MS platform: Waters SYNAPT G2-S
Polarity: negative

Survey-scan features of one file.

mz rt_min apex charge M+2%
715.477 1.29 8.4e2 1 -
452.279 1.34 6.9e4 1 -
506.327 1.34 9.2e3 - -
478.295 1.39 4.6e4 1 -
599.322 1.39 6.0e3 - -
299.202 1.44 6.6e3 - -
489.279 1.52 3.2e3 1 -
301.217 1.62 2.4e3 - -
667.319 1.67 1.1e3 - -
568.364 1.77 1.4e4 1 -
508.343 1.77 6.7e3 - -
480.311 1.87 2.6e4 1 -
506.328 1.92 1.2e3 - -
353.142 2.00 7.8e2 - -
473.307 2.05 9.8e2 - -
313.239 2.05 7.4e2 - -
279.234 2.15 3.8e3 - -
379.158 2.15 2.1e3 1 -
465.307 2.48 8.7e3 1 6
355.159 2.68 6.2e3 1 -
255.234 2.68 4.9e3 1 -
281.248 2.84 1.0e4 1 -
381.174 2.84 4.8e3 1 -
651.325 3.07 5.9e3 1 10
431.140 3.32 2.4e3 - -
118.924 3.50 9.4e2 - -
115.921 3.65 3.4e3 - -
158.976 3.65 3.0e3 - -
341.205 3.75 1.4e3 - -
621.315 3.75 1.1e3 - -
491.343 3.75 6.9e2 - -
383.191 3.80 7.2e3 1 11
283.264 3.80 6.2e3 1 -
1063.648 3.85 8.1e2 - -
817.505 3.93 3.0e3 - -
769.505 4.28 7.8e2 - -
855.507 4.51 2.4e3 1 -
822.532 4.56 2.6e3 - -
881.521 4.61 4.1e3 1 -
819.522 4.66 5.2e3 1 -
409.312 4.72 3.2e3 - -
745.505 4.82 7.1e2 - -
795.520 4.90 1.9e3 - -
798.532 4.90 1.6e3 1 -
881.522 4.95 2.1e4 1 14
901.547 4.95 1.3e3 - -
848.549 5.05 2.4e4 1 14
788.526 5.05 5.1e3 1 -
771.521 5.05 4.3e3 1 -
907.538 5.10 4.8e3 1 -
806.500 5.15 2.0e4 1 14
828.484 5.15 1.4e3 - -
736.483 5.20 1.3e3 - -
719.469 5.20 7.5e2 - -
857.523 5.25 3.3e5 1 9
962.652 5.25 1.2e3 1 18
927.517 5.25 1.1e3 - -
874.564 5.30 6.0e3 1 -
774.532 5.30 5.1e3 1 14
832.517 5.30 2.3e3 - -
714.509 5.30 1.7e3 - -
805.411 5.30 7.6e2 1 -
883.539 5.38 2.5e5 1 12
760.495 5.38 3.4e4 1 11
825.552 5.38 6.1e3 1 -
951.526 5.38 5.4e3 1 -
764.526 5.38 4.2e3 - -
837.483 5.38 3.7e3 1 -
1063.652 5.38 2.8e3 1 34
829.487 5.38 9.0e2 - -
797.529 5.38 8.1e2 - -
788.977 5.38 7.1e2 - -
1018.667 5.38 6.8e2 - -
833.521 5.43 2.4e4 1 11
100.933 5.43 2.2e3 - -
782.501 5.48 1.3e4 1 11
909.554 5.48 2.5e3 1 -
695.469 5.48 6.9e2 - -
800.548 5.58 4.5e4 1 11
740.526 5.58 8.3e3 1 7
808.515 5.58 2.4e3 1 20
868.538 5.58 9.2e2 1 -
686.477 5.63 7.7e2 - -
824.548 5.68 7.5e4 1 -
764.527 5.68 2.0e4 1 -
786.511 5.68 5.1e3 1 19
892.535 5.68 1.3e3 - -
737.497 5.73 1.1e4 1 -
804.483 5.73 1.2e3 - -
859.538 5.78 1.1e5 1 11
745.504 5.78 8.7e3 1 -
850.564 5.78 5.3e3 1 17
760.494 5.78 3.5e3 1 -
927.526 5.78 2.9e3 1 -
790.541 5.78 1.7e3 1 -
834.531 5.86 6.1e3 - -
871.538 5.91 7.6e3 1 -
771.522 5.91 1.2e3 - -
885.553 5.96 4.9e4 1 13
712.495 5.96 2.2e4 - -
826.563 5.96 1.6e4 1 13
766.542 5.96 5.3e3 1 -
805.414 5.96 8.1e2 1 -
736.494 6.06 3.8e4 1 11
773.536 6.06 8.2e3 1 -
804.483 6.06 1.7e3 - -
748.503 6.06 1.5e3 - -
381.246 6.06 1.2e3 - -
897.551 6.06 9.4e2 1 -
788.977 6.06 9.3e2 - -
367.232 6.06 8.5e2 - -
421.228 6.06 6.9e2 - -
800.548 6.11 2.8e4 1 11
740.526 6.11 8.7e3 1 -
502.319 6.11 2.0e3 1 -
775.516 6.11 7.4e2 - -
788.546 6.16 2.0e3 1 -
838.561 6.16 7.2e2 1 -
747.569 6.21 4.1e4 - -
762.510 6.21 3.3e4 1 10
687.546 6.21 2.5e4 1 -
810.533 6.21 6.5e3 - -
815.557 6.21 1.7e3 - -
830.499 6.21 1.5e3 - -
850.563 6.26 4.6e5 1 11
790.542 6.26 1.8e5 1 9
859.538 6.26 9.8e3 1 -
918.552 6.26 5.9e3 1 -
840.534 6.26 3.0e3 1 -
791.492 6.26 2.4e3 1 19
909.553 6.34 2.0e4 1 17
883.538 6.34 2.8e3 1 -
658.402 6.34 1.1e3 1 -
934.528 6.34 9.7e2 - -
950.681 6.34 6.9e2 - -
738.512 6.39 8.7e3 1 -
740.496 6.39 1.3e3 1 -
341.206 6.39 9.3e2 - -
885.553 6.44 9.4e3 1 16
786.531 6.44 2.8e3 - -
876.579 6.49 7.7e4 1 13
816.558 6.49 1.8e4 1 10
944.568 6.49 1.5e3 - -
712.495 6.54 8.2e3 - -
724.509 6.54 9.3e2 - -
776.548 6.59 1.3e5 1 9
716.526 6.59 5.6e4 1 -
834.532 6.59 4.3e4 1 16
856.514 6.59 2.3e3 - -
873.553 6.59 1.8e3 - -
814.562 6.59 1.1e3 - -
747.499 6.65 1.8e3 1 -
1064.654 6.65 1.8e3 1 -
1017.663 6.65 9.8e2 - -
749.514 6.65 9.1e2 - -
966.664 6.70 1.1e3 1 -
492.362 6.70 8.3e2 - -
762.511 6.75 9.7e5 1 8
885.553 6.75 8.0e5 1 9
826.564 6.75 2.2e5 1 10
766.542 6.75 8.1e4 1 8
830.500 6.75 2.0e4 1 13
847.486 6.75 8.5e3 1 16
327.234 6.75 6.0e3 - -
953.541 6.75 5.6e3 1 -
820.469 6.75 2.6e3 - -
894.552 6.75 2.5e3 - -
892.469 6.75 2.3e3 - -
491.360 6.75 1.5e3 - -
818.534 6.75 9.0e2 - -
911.569 6.82 9.6e3 - -
699.498 6.82 1.9e3 1 -
852.580 6.88 5.9e4 1 12
792.557 6.88 2.1e4 1 -
1063.653 6.88 2.4e3 - -
788.527 6.93 5.5e5 1 8
856.515 6.93 1.4e4 1 14
924.503 6.93 3.9e3 1 15
873.500 6.93 2.0e3 1 -
872.489 6.93 1.8e3 - -
918.484 6.93 1.5e3 1 -
813.552 6.93 1.0e3 - -
639.449 6.93 7.2e2 1 -
747.521 6.98 1.3e4 1 14
861.552 6.98 1.2e4 1 16
478.295 6.98 1.3e3 - -
725.513 6.98 1.1e3 - -
201.039 6.98 7.0e2 - -
802.564 7.03 1.1e6 1 7
742.543 7.03 3.3e5 1 8
870.551 7.03 8.7e3 1 12
279.234 7.03 7.8e3 1 -
480.310 7.03 5.7e3 1 -
939.645 7.03 4.5e3 - -
714.480 7.03 2.8e3 - -
878.595 7.03 2.3e3 1 -
941.646 7.03 2.1e3 1 -
743.490 7.03 2.0e3 - -
819.556 7.03 1.2e3 1 -
950.677 7.03 1.2e3 1 -
